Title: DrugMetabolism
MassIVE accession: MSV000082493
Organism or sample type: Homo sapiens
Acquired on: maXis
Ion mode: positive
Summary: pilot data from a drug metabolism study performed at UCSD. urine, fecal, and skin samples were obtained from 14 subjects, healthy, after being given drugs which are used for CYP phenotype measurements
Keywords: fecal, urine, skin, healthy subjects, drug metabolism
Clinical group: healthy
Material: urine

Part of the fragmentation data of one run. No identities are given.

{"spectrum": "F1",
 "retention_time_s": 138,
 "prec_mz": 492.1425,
 "mz": [105.0288, 135.0544, 182.0618, 215.0735, 284.8888, 313.1350, 314.0432, 315.1000, 316.1129, 317.1137, 317.1554, 318.0832, 330.0617, 337.1161, 395.0908, 411.0300, 430.9439, 433.0911, 459.1761, 482.1251, 490.1213, 492.1444],
 "intensity": [2, 2, 6, 2, 3, 2, 2, 2, 24, 9, 2, 2, 4, 2, 2, 2, 2, 2, 2, 2, 4, 100]}

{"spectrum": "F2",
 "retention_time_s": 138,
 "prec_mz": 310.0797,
 "mz": [88.0287, 130.0470, 148.0694, 150.0881, 150.9549, 168.8650, 175.0341, 181.0409, 182.0593, 183.9793, 199.0284, 212.9473, 223.0444, 240.9058, 273.2032, 281.0036, 281.9991, 292.1053, 292.9406, 304.0158],
 "intensity": [5, 32, 5, 6, 6, 4, 5, 100, 6, 5, 11, 6, 8, 4, 6, 4, 5, 8, 5, 8]}

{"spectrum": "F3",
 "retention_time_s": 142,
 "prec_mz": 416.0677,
 "mz": [99.9782, 131.0394, 159.0191, 162.0651, 177.0421, 194.0220, 223.0953, 231.9398, 240.0329, 241.0362, 242.0299, 250.0196, 274.0368, 314.9389, 317.0811, 327.0616, 327.1131, 352.0405, 355.1828, 369.3397, 374.0764, 414.2149],
 "intensity": [9, 10, 6, 10, 8, 31, 6, 6, 100, 20, 7, 9, 7, 9, 6, 8, 7, 6, 7, 6, 7, 7]}

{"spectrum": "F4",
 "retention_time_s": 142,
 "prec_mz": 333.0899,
 "mz": [84.0357, 122.0885, 136.0717, 149.0563, 150.0583, 150.0895, 151.0963, 152.1004, 153.1089, 165.0333, 166.0804, 168.0987, 180.0454, 198.0151, 198.0577, 199.0621, 200.0510, 245.0330, 268.1203, 312.0968, 314.1049, 331.1304],
 "intensity": [6, 5, 16, 81, 12, 16, 67, 7, 6, 5, 6, 19, 8, 5, 100, 17, 8, 6, 5, 12, 7, 8]}

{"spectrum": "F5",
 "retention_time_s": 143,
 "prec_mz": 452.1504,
 "mz": [150.0885, 152.0814, 165.0922, 180.0488, 232.9932, 243.9727, 285.1467, 286.1456, 292.9803, 299.1342, 299.1614, 300.1668, 301.1637, 330.9994, 331.1287, 336.0640, 337.1000, 349.0237, 352.9491, 367.0117, 415.1181, 452.1458],
 "intensity": [5, 13, 5, 5, 5, 5, 42, 11, 5, 6, 6, 94, 17, 4, 34, 7, 5, 4, 6, 5, 5, 100]}

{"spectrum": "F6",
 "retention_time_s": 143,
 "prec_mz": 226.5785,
 "mz": [77.0285, 104.9950, 114.9664, 119.9924, 120.0093, 121.0159, 122.0227, 124.0691, 148.0109, 149.0799, 150.0879, 152.0836, 152.9894, 165.0618, 166.0685, 167.0653, 168.0876, 169.0939, 180.0404, 182.0433, 203.0943, 204.9676],
 "intensity": [20, 22, 21, 29, 34, 39, 60, 23, 21, 19, 48, 36, 44, 22, 100, 27, 20, 22, 38, 85, 27, 61]}

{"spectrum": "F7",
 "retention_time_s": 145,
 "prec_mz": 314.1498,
 "mz": [99.0367, 114.0626, 129.0612, 136.0730, 149.0559, 150.0315, 150.0611, 178.9966, 185.0473, 209.1165, 232.9903, 264.9534, 270.0476, 270.9901, 271.0346, 271.1190, 278.9669, 280.0742, 281.1106, 299.0951, 308.9743, 314.1515],
 "intensity": [6, 3, 3, 4, 100, 3, 5, 4, 5, 5, 4, 4, 4, 4, 5, 3, 6, 10, 3, 5, 4, 26]}

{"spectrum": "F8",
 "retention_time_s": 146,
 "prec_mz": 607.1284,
 "mz": [228.0659, 295.0021, 298.1228, 308.0627, 334.1938, 337.1048, 338.1087, 384.9921, 385.1244, 461.8947, 500.9550, 509.9805, 510.8784, 524.1055, 527.0380, 533.5182, 567.1296, 604.0798],
 "intensity": [10, 5, 3, 6, 5, 100, 13, 4, 4, 6, 3, 3, 4, 3, 3, 6, 5, 4]}

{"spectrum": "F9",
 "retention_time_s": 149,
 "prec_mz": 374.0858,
 "mz": [149.0582, 198.0511, 199.0221, 199.0555, 212.0357, 374.0860],
 "intensity": [5, 100, 10, 11, 3, 31]}

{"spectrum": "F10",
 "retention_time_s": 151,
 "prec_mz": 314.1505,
 "mz": [105.0295, 124.0660, 149.0094, 149.0578, 150.0635, 151.0635, 163.0775, 195.0928, 208.9781, 252.1128, 266.0918, 273.9770, 292.1067, 298.1244, 299.1244, 300.1416, 314.1502],
 "intensity": [1, 1, 1, 38, 3, 2, 1, 1, 2, 2, 2, 2, 1, 1, 4, 1, 100]}

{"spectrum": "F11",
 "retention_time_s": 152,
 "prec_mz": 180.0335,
 "mz": [84.9456, 106.0639, 107.0657, 122.0290, 122.0573, 123.0637, 136.0584, 137.0144, 139.0596, 148.0523, 150.0303, 150.0532, 152.0673, 156.2038, 163.0619, 164.0706, 165.0109, 166.0127, 166.0494, 167.0058, 168.0634, 180.0338],
 "intensity": [2, 2, 2, 2, 7, 3, 2, 4, 15, 3, 2, 9, 3, 2, 10, 2, 23, 2, 4, 3, 6, 100]}

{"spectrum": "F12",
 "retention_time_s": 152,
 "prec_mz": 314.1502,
 "mz": [135.0547, 139.0709, 149.0576, 150.0613, 155.1090, 158.0840, 161.0679, 168.0987, 182.0604, 183.0323, 183.0620, 185.9946, 197.0365, 270.1335, 291.0303, 295.1479, 296.1450, 297.0359, 298.1136, 299.0719, 299.1315, 314.1486],
 "intensity": [6, 5, 100, 4, 4, 4, 4, 4, 9, 5, 4, 5, 4, 5, 5, 4, 4, 6, 4, 4, 4, 95]}

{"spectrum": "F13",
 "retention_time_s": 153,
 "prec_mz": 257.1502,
 "mz": [83.0558, 84.0384, 97.0969, 101.0624, 129.0636, 129.1095, 130.0473, 131.0629, 146.8275, 147.0311, 147.0714, 166.0246, 195.1223, 195.9100, 199.1087, 201.1257, 212.1044, 214.9783, 227.1459, 239.1404, 240.1289, 257.1517],
 "intensity": [12, 12, 18, 16, 23, 15, 77, 12, 12, 15, 96, 14, 12, 13, 29, 31, 17, 13, 11, 13, 13, 100]}

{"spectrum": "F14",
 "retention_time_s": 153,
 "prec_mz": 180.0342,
 "mz": [83.0814, 106.0611, 107.0728, 110.0430, 122.0595, 135.0860, 136.9279, 137.0125, 137.0804, 139.0584, 150.0526, 151.0557, 152.0681, 163.0578, 165.0094, 166.0499, 167.0160, 168.0621, 170.0596, 180.0315],
 "intensity": [6, 4, 4, 6, 16, 6, 4, 3, 4, 10, 27, 5, 10, 6, 16, 4, 5, 16, 6, 100]}

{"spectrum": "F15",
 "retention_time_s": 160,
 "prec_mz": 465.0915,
 "mz": [137.0004, 151.0364, 177.0543, 205.0603, 267.0841, 276.1475, 282.0908, 287.1293, 288.1332, 295.0972, 296.0948, 298.0566, 313.1075, 326.0540, 336.9012, 344.0720, 345.0756, 376.9325, 462.2385, 463.1528, 463.2300, 465.0875],
 "intensity": [10, 9, 10, 8, 19, 12, 24, 9, 8, 41, 13, 8, 80, 37, 9, 48, 17, 8, 57, 14, 13, 100]}

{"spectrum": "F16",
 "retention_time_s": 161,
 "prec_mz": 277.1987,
 "mz": [85.0948, 118.0267, 122.0217, 130.0467, 146.0205, 183.9103, 194.0563, 198.9560, 219.0718, 222.0538, 229.0664, 233.0651, 236.9502, 237.0475, 237.1108, 243.1172, 252.9616, 259.1884, 273.0643, 277.1972],
 "intensity": [7, 8, 6, 6, 7, 6, 8, 7, 8, 7, 7, 10, 6, 6, 6, 8, 7, 6, 8, 100]}

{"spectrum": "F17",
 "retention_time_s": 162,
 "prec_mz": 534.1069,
 "mz": [221.0659, 236.0366, 237.1076, 268.1065, 285.1528, 308.0759, 310.0474, 311.0840, 312.0525, 313.0614, 337.1036, 340.0642, 341.0428, 341.0714, 342.0653, 358.0764, 359.0827, 360.0700, 403.0822, 450.9646, 453.5050, 534.1094],
 "intensity": [5, 8, 5, 4, 7, 5, 5, 5, 4, 8, 5, 68, 8, 21, 17, 29, 7, 14, 6, 5, 4, 100]}

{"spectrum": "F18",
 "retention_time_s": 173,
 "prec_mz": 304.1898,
 "mz": [144.9704, 162.0884, 162.9921, 168.1011, 169.0600, 170.1247, 174.1031, 178.0748, 183.1379, 186.9434, 209.1173, 213.1271, 215.0707, 217.9602, 225.8764, 228.1130, 230.0891, 231.1227, 245.8963, 287.1827, 288.1907, 304.1931],
 "intensity": [5, 4, 5, 4, 6, 6, 4, 5, 5, 4, 4, 11, 6, 5, 5, 4, 5, 5, 4, 14, 4, 100]}

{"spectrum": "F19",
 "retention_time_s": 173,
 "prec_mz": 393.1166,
 "mz": [182.0793, 199.0180, 200.0190, 217.0818, 218.0860, 238.9946, 286.0285, 293.0721, 393.1159],
 "intensity": [4, 6, 3, 100, 30, 3, 3, 3, 79]}

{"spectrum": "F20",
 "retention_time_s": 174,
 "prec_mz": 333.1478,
 "mz": [136.0720, 138.0881, 149.0566, 150.0585, 150.0908, 151.0950, 152.0888, 171.1410, 182.0610, 219.0311, 240.1918, 245.1031, 273.1486, 297.1490, 298.6902, 300.1682, 301.1306, 313.1604, 316.0204, 331.1318, 331.2130, 333.1460],
 "intensity": [4, 4, 44, 4, 18, 5, 12, 4, 27, 3, 5, 4, 4, 3, 4, 10, 4, 6, 4, 58, 6, 100]}

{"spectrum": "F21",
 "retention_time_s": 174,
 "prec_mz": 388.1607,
 "mz": [117.0167, 141.0089, 163.0736, 180.0800, 193.1621, 195.0984, 196.1043, 197.0809, 217.0836, 223.0575, 232.0875, 278.9947, 280.8295, 290.1076, 298.9486, 302.0873, 309.0790, 321.0313, 367.0078, 368.0831, 370.0132, 372.1402],
 "intensity": [4, 8, 21, 5, 5, 100, 28, 5, 11, 5, 10, 7, 6, 6, 6, 12, 6, 5, 6, 6, 5, 8]}

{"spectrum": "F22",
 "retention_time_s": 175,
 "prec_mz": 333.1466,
 "mz": [105.0398, 149.0561, 150.0904, 151.0943, 152.0865, 182.0634, 190.9834, 193.1316, 194.9212, 203.0871, 230.9534, 248.0802, 263.1391, 268.9577, 287.1720, 296.9159, 313.2092, 316.1122, 331.1317, 331.2099, 331.2307, 333.1469],
 "intensity": [3, 36, 11, 7, 7, 23, 4, 4, 4, 4, 5, 4, 3, 4, 4, 4, 5, 4, 100, 6, 7, 45]}

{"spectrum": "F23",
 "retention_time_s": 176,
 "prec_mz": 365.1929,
 "mz": [123.0732, 136.0724, 150.0991, 169.1040, 180.0957, 182.0638, 183.0731, 215.1470, 219.0877, 241.1534, 251.1775, 254.1568, 255.1732, 300.1704, 301.1719, 301.2194, 302.1585, 313.2134, 317.1910, 319.1914, 332.2337, 365.1939],
 "intensity": [24, 17, 14, 16, 17, 46, 14, 13, 50, 14, 29, 15, 16, 15, 13, 18, 23, 27, 33, 20, 17, 100]}

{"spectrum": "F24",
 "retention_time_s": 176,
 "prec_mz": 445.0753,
 "mz": [151.0976, 152.0869, 182.0623, 183.0658, 253.1781, 285.1449, 300.1649, 309.1833, 365.1198, 366.1171, 367.1146, 368.1295],
 "intensity": [5, 4, 100, 12, 3, 13, 13, 3, 37, 12, 9, 4]}

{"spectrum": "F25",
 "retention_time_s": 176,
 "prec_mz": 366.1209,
 "mz": [132.9832, 140.9254, 157.1020, 161.0944, 165.0846, 182.0576, 184.0702, 200.9516, 202.1302, 251.1797, 255.0482, 257.8889, 270.1991, 284.1985, 285.1532, 287.1697, 300.1674, 307.8467, 317.1951, 331.2328, 349.1476, 364.1054],
 "intensity": [40, 62, 43, 45, 50, 52, 73, 42, 38, 90, 43, 35, 52, 38, 42, 40, 100, 55, 52, 40, 57, 37]}

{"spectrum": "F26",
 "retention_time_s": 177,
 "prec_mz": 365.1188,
 "mz": [109.0947, 121.0550, 149.0925, 150.0623, 151.0988, 163.1058, 178.1347, 182.0625, 184.0743, 195.0577, 197.1349, 220.9323, 245.1551, 247.0773, 256.8260, 265.9538, 282.1902, 299.1833, 312.0895, 317.1805, 345.2063, 363.2140],
 "intensity": [36, 39, 34, 49, 97, 31, 39, 100, 39, 49, 31, 39, 37, 31, 49, 33, 34, 51, 33, 36, 52, 76]}

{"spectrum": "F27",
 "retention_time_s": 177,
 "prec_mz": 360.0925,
 "mz": [122.0388, 123.0209, 152.0867, 163.0732, 197.1324, 214.0484, 220.8601, 239.0910, 245.0207, 256.9678, 260.0541, 268.1077, 273.0600, 285.1146, 296.1005, 298.0659, 300.1708, 312.1042, 327.1226, 331.0842, 332.1442, 360.0959],
 "intensity": [9, 20, 11, 24, 10, 10, 8, 9, 8, 8, 11, 11, 20, 14, 18, 16, 16, 8, 13, 11, 11, 100]}

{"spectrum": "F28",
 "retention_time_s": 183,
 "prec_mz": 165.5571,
 "mz": [100.0551, 103.0267, 104.0312, 119.0814, 125.0544, 126.0647, 137.0065, 137.0621, 138.0620, 139.0106, 147.0662, 148.0583, 148.0700, 148.1845, 151.0799, 154.0733, 155.0479, 156.0476, 164.0017, 164.0475],
 "intensity": [82, 29, 25, 37, 80, 100, 44, 36, 31, 24, 29, 29, 34, 27, 38, 31, 74, 36, 29, 31]}

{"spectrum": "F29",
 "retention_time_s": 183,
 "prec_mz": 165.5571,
 "mz": [84.9563, 125.0482, 125.9790, 130.0466, 142.0499, 143.0744, 143.9590, 147.0652, 148.0722, 155.0502, 156.0533, 157.0440, 162.0036],
 "intensity": [100, 28, 40, 30, 30, 27, 24, 43, 42, 55, 34, 28, 24]}

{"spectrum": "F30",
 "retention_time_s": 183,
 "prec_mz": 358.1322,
 "mz": [117.0679, 148.0760, 163.0683, 176.0590, 198.1124, 241.9184, 253.9962, 260.1627, 267.0447, 271.0185, 277.1671, 278.1769, 278.8692, 279.1794, 292.9946, 296.8918, 313.1383, 315.8869, 317.9315, 321.3312, 335.1028, 358.1310],
 "intensity": [6, 7, 5, 7, 5, 5, 5, 7, 4, 6, 4, 100, 4, 9, 6, 6, 5, 5, 5, 5, 4, 75]}

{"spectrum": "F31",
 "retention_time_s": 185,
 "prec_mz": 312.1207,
 "mz": [85.0224, 93.0665, 121.0959, 138.0005, 139.1114, 144.0980, 149.0599, 185.9962, 199.1031, 209.1149, 213.1009, 229.0755, 231.0699, 241.0843, 251.1282, 271.1056, 276.1405, 276.9390, 277.1501, 285.1125, 310.1989, 312.1205],
 "intensity": [12, 2, 3, 2, 2, 4, 3, 2, 2, 2, 2, 3, 2, 3, 3, 2, 6, 2, 6, 2, 42, 100]}

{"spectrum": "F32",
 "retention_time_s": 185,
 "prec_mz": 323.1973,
 "mz": [171.0719, 198.9570, 199.0937, 208.9935, 213.1241, 219.0798, 221.9853, 227.1404, 241.1649, 244.9143, 247.1171, 252.9741, 266.1055, 278.9319, 287.2263, 288.2214, 289.2277, 319.0175, 321.1564, 323.1960],
 "intensity": [3, 4, 5, 5, 18, 3, 4, 11, 5, 4, 4, 6, 4, 4, 18, 3, 4, 3, 3, 100]}

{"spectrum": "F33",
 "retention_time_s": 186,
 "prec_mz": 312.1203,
 "mz": [85.0221, 144.0978, 149.0584, 149.0942, 251.1266, 252.1304, 271.0969, 310.2016, 312.1208],
 "intensity": [34, 4, 17, 5, 9, 4, 4, 100, 88]}

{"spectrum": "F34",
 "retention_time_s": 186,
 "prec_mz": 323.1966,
 "mz": [75.0975, 121.0964, 159.0833, 179.0823, 181.1003, 185.0914, 198.0951, 203.1438, 213.1242, 215.1419, 216.1477, 222.9289, 227.1416, 254.9870, 267.0509, 268.0079, 282.1299, 282.9311, 287.2257, 298.2305, 298.9773, 323.1971],
 "intensity": [7, 3, 4, 5, 4, 6, 4, 4, 13, 6, 5, 4, 34, 4, 4, 4, 6, 6, 13, 6, 4, 100]}

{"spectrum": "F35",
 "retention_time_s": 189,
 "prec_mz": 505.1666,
 "mz": [152.0864, 199.0162, 206.1159, 254.1355, 285.1425, 299.1589, 300.1682, 301.1461, 301.1823, 304.9908, 327.2012, 332.1622, 345.1975, 380.9442, 407.0451, 431.3353, 440.0454, 443.7927, 457.2085, 472.9026, 503.2190, 505.1639],
 "intensity": [21, 12, 8, 9, 21, 12, 100, 10, 8, 8, 13, 8, 8, 9, 8, 11, 9, 10, 8, 9, 18, 23]}

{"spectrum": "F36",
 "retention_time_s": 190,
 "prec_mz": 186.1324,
 "mz": [75.0193, 93.0312, 95.0117, 105.9321, 107.0365, 127.0885, 135.0085, 135.0785, 136.0831, 139.0742, 141.9539, 144.9890, 145.1017, 145.9250, 156.9752, 163.0009, 163.1136, 164.1068, 170.0542, 176.0789, 181.1227, 186.1304],
 "intensity": [12, 10, 6, 8, 6, 25, 6, 8, 9, 6, 6, 12, 49, 7, 12, 8, 100, 16, 6, 11, 15, 61]}

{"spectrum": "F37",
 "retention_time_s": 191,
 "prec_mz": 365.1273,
 "mz": [166.9861, 181.1029, 199.0183, 200.9375, 207.0896, 243.0842, 263.0751, 282.1787, 286.8953, 293.9266, 303.8738, 322.9807, 323.1785, 326.0665, 344.9780, 351.1084, 354.2481, 365.1326],
 "intensity": [5, 4, 7, 3, 5, 5, 4, 4, 4, 4, 3, 6, 4, 8, 3, 4, 4, 100]}

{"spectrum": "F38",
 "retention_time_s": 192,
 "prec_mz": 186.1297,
 "mz": [75.0203, 89.0429, 101.0340, 115.0502, 121.0649, 127.0886, 133.0745, 135.0060, 144.9255, 144.9878, 145.1021, 153.1020, 161.9746, 163.0036, 163.1135, 164.1112, 165.1181, 181.1213, 182.1018, 182.1349, 186.1289],
 "intensity": [12, 5, 7, 6, 7, 5, 7, 5, 7, 8, 18, 5, 6, 5, 100, 30, 7, 29, 5, 6, 41]}

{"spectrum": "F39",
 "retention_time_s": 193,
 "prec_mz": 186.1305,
 "mz": [75.0061, 107.0508, 127.0906, 128.0879, 141.0086, 144.9936, 145.1030, 153.0379, 161.9677, 163.1131, 164.1127, 164.9874, 170.0522, 181.1230, 182.0415, 186.1312],
 "intensity": [5, 10, 9, 4, 8, 10, 17, 8, 4, 100, 5, 8, 6, 25, 4, 41]}

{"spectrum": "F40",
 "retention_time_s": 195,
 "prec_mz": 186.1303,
 "mz": [93.0346, 99.0596, 100.0538, 114.9444, 115.0505, 118.9418, 121.0652, 127.0902, 128.0965, 133.9483, 144.9949, 145.1030, 145.9507, 146.1047, 146.9533, 156.9896, 163.1123, 163.9450, 168.1038, 181.1227, 182.1162, 182.1308],
 "intensity": [6, 6, 5, 6, 5, 7, 6, 16, 5, 5, 6, 16, 6, 9, 5, 7, 100, 7, 7, 16, 6, 7]}

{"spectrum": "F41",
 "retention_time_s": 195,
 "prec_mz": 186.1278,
 "mz": [75.0198, 76.9981, 79.0143, 99.0581, 127.0910, 135.0784, 143.0028, 145.1015, 145.9276, 146.0161, 157.0572, 162.0003, 163.1116, 163.9385, 164.1195, 164.8218, 179.9941, 181.1260, 181.9476, 186.1301],
 "intensity": [8, 9, 8, 6, 21, 7, 11, 25, 7, 6, 11, 8, 100, 5, 17, 7, 10, 35, 9, 37]}

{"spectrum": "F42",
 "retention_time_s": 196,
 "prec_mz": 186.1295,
 "mz": [76.0226, 76.9996, 79.0115, 100.9697, 103.0557, 127.0897, 128.9521, 145.1015, 146.1076, 163.0074, 163.0468, 163.1131, 164.0298, 164.1164, 164.9522, 173.0352, 181.0090, 181.1235, 186.1286],
 "intensity": [11, 6, 7, 6, 9, 18, 6, 31, 5, 10, 8, 100, 7, 7, 8, 9, 12, 25, 16]}

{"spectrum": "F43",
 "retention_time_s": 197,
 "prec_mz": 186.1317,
 "mz": [75.0188, 127.0909, 128.0866, 128.9468, 135.0744, 143.9945, 145.1006, 146.9583, 159.9675, 163.1130, 181.0088, 181.1243, 181.9490, 182.1282, 183.0150, 186.1290],
 "intensity": [3, 18, 6, 6, 4, 4, 11, 4, 5, 100, 6, 21, 5, 4, 4, 15]}

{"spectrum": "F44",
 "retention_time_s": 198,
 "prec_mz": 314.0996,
 "mz": [84.9549, 86.0304, 111.0711, 136.9994, 149.0573, 150.0623, 154.0802, 155.0349, 172.0582, 196.9488, 234.1825, 241.0976, 246.1015, 255.1169, 255.1539, 266.9077, 280.1054, 281.1157, 285.0198, 292.9763, 312.2165, 314.0955],
 "intensity": [4, 4, 5, 3, 56, 5, 4, 3, 3, 3, 3, 3, 3, 5, 11, 3, 8, 10, 3, 4, 13, 100]}

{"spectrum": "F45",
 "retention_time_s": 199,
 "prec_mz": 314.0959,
 "mz": [85.0216, 105.0280, 138.9698, 149.0578, 150.0600, 153.1259, 157.0553, 166.0267, 216.8560, 224.0365, 241.0852, 242.1028, 255.1239, 255.1587, 256.1183, 266.0930, 280.1163, 281.1115, 281.1238, 282.1150, 312.2167, 314.0969],
 "intensity": [6, 3, 1, 16, 3, 2, 2, 1, 1, 1, 1, 1, 3, 9, 3, 3, 3, 2, 2, 2, 3, 100]}

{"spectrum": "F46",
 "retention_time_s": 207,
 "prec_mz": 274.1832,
 "mz": [81.0630, 95.0805, 119.0761, 121.1002, 123.0817, 137.0861, 137.1293, 138.1373, 161.1307, 179.1183, 179.1422, 180.1470, 190.9887, 197.1569, 198.1482, 215.1876, 230.8885, 230.9051, 255.2180, 257.1561, 258.1608, 274.1801],
 "intensity": [8, 20, 11, 12, 14, 8, 100, 11, 56, 10, 64, 17, 12, 9, 9, 9, 8, 8, 16, 54, 22, 29]}

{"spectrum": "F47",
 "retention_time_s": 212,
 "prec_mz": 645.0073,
 "mz": [123.0756, 191.9429, 331.1158, 338.1074, 396.4485, 413.9233, 419.9298, 420.9556, 441.7281, 441.7842, 488.9850, 516.8610, 546.9441, 551.9516, 564.9602, 570.9835, 575.5144, 585.0261, 585.9773, 606.9762, 608.7271, 641.5043],
 "intensity": [87, 75, 72, 63, 81, 81, 87, 91, 75, 94, 59, 63, 100, 87, 59, 63, 97, 69, 97, 63, 69, 66]}

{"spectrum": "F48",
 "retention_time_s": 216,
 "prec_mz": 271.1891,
 "mz": [164.9737, 182.9905, 234.1605, 255.1471, 271.1888],
 "intensity": [7, 8, 5, 8, 100]}

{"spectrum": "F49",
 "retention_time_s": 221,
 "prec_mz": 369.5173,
 "mz": [91.0128, 99.0406, 186.9606, 262.9651, 274.9402, 275.0365, 283.9672, 285.1114, 286.0775, 294.8935, 298.9242, 305.9355, 309.9904, 315.1480, 326.9065, 338.9951, 339.0500, 339.2225, 339.9872, 341.2498, 348.0040, 358.0061],
 "intensity": [45, 57, 52, 45, 43, 69, 43, 90, 43, 86, 43, 69, 43, 69, 100, 67, 55, 48, 52, 52, 95, 48]}

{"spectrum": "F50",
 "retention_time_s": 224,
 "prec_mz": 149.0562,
 "mz": [105.0303, 115.0007, 116.9999, 124.0509, 132.0005, 149.0574],
 "intensity": [5, 6, 11, 12, 8, 100]}

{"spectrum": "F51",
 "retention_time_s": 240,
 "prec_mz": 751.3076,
 "mz": [268.9622, 368.9671, 411.0313, 437.1939, 437.2712, 438.2038, 439.1995, 501.0396, 536.8649, 572.9886, 648.5545, 650.1083, 679.7726, 684.0414, 685.0844, 709.0452],
 "intensity": [4, 3, 3, 100, 4, 23, 11, 4, 3, 3, 3, 3, 4, 4, 3, 3]}

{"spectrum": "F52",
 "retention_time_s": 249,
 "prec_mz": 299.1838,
 "mz": [109.0979, 145.0183, 211.0736, 218.9617, 224.9760, 253.1781, 276.9842, 299.1850],
 "intensity": [4, 6, 3, 4, 4, 10, 6, 100]}

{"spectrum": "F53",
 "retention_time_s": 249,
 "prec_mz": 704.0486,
 "mz": [297.8068, 396.9580, 417.2907, 426.7838, 500.9695, 513.0157, 525.9094, 526.0958, 542.1018, 563.3603, 579.4182, 584.2750, 632.7317, 636.0112, 641.0070, 641.1059, 643.0776, 644.0126, 644.0767, 645.0164, 645.0978, 646.0278],
 "intensity": [3, 3, 4, 4, 4, 5, 6, 4, 4, 4, 4, 3, 4, 4, 6, 5, 5, 100, 4, 20, 4, 15]}

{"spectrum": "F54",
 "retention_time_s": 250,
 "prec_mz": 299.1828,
 "mz": [204.9326, 222.1163, 256.9754, 257.2455, 258.9807, 263.2374, 265.0213, 299.1836],
 "intensity": [5, 6, 6, 6, 6, 7, 6, 100]}

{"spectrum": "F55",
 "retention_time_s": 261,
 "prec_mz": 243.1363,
 "mz": [174.0111, 175.0081, 195.8888, 243.1360],
 "intensity": [6, 4, 3, 100]}

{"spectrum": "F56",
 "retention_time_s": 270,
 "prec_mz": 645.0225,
 "mz": [206.0860, 231.0947, 252.9511, 409.2931, 439.8116, 450.8406, 513.2599, 516.6952, 521.4041, 522.7419, 538.7584, 551.5234, 559.6617, 563.3771, 563.7120, 576.6662, 586.3389, 596.5589, 605.0246, 614.5217, 619.0209],
 "intensity": [47, 36, 36, 31, 40, 44, 53, 42, 56, 35, 36, 45, 35, 29, 31, 47, 49, 33, 36, 44, 100]}

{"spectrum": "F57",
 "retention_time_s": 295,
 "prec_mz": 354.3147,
 "mz": [76.9998, 83.0815, 95.0100, 101.0350, 107.0477, 121.0646, 129.0647, 131.0833, 139.0281, 149.0955, 153.1502, 161.0961, 194.9102, 293.2071, 313.1070, 313.2955, 331.3014, 332.3059, 340.2367, 344.1302, 349.3216, 354.3191],
 "intensity": [9, 8, 13, 8, 8, 8, 7, 13, 8, 7, 10, 6, 8, 8, 8, 37, 100, 9, 8, 7, 11, 52]}

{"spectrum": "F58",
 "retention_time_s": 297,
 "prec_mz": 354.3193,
 "mz": [113.0810, 125.1299, 131.0805, 139.1475, 145.0977, 175.0436, 234.0936, 259.2400, 263.2060, 266.2478, 275.1634, 295.2834, 295.9482, 299.1209, 313.2890, 314.3014, 331.2586, 331.3032, 331.8179, 332.3016, 349.3151, 354.3235],
 "intensity": [5, 7, 7, 5, 5, 6, 5, 6, 7, 8, 7, 9, 5, 6, 15, 9, 6, 100, 5, 6, 11, 38]}

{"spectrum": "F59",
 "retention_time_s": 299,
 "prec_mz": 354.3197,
 "mz": [76.9997, 85.0421, 96.0111, 107.0502, 121.0584, 125.0564, 135.0858, 145.0990, 173.1386, 203.1453, 235.2383, 239.1690, 269.2234, 294.9737, 295.2831, 296.2857, 313.2908, 314.2893, 331.3029, 333.3234, 349.3256, 354.3183],
 "intensity": [7, 14, 8, 8, 6, 8, 6, 6, 9, 7, 8, 8, 6, 6, 13, 8, 46, 10, 100, 13, 12, 39]}

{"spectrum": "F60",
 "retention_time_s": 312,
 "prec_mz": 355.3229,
 "mz": [76.9988, 79.0154, 93.0333, 95.0095, 96.0121, 107.0463, 117.0646, 146.0991, 228.8754, 287.0123, 310.3117, 313.2919, 314.2976, 330.2927, 331.2639, 331.3016, 332.1321, 332.3069, 333.3087, 349.3102, 353.2769, 355.3179],
 "intensity": [10, 6, 8, 9, 6, 7, 7, 7, 7, 7, 7, 50, 14, 7, 14, 100, 7, 19, 18, 11, 8, 20]}
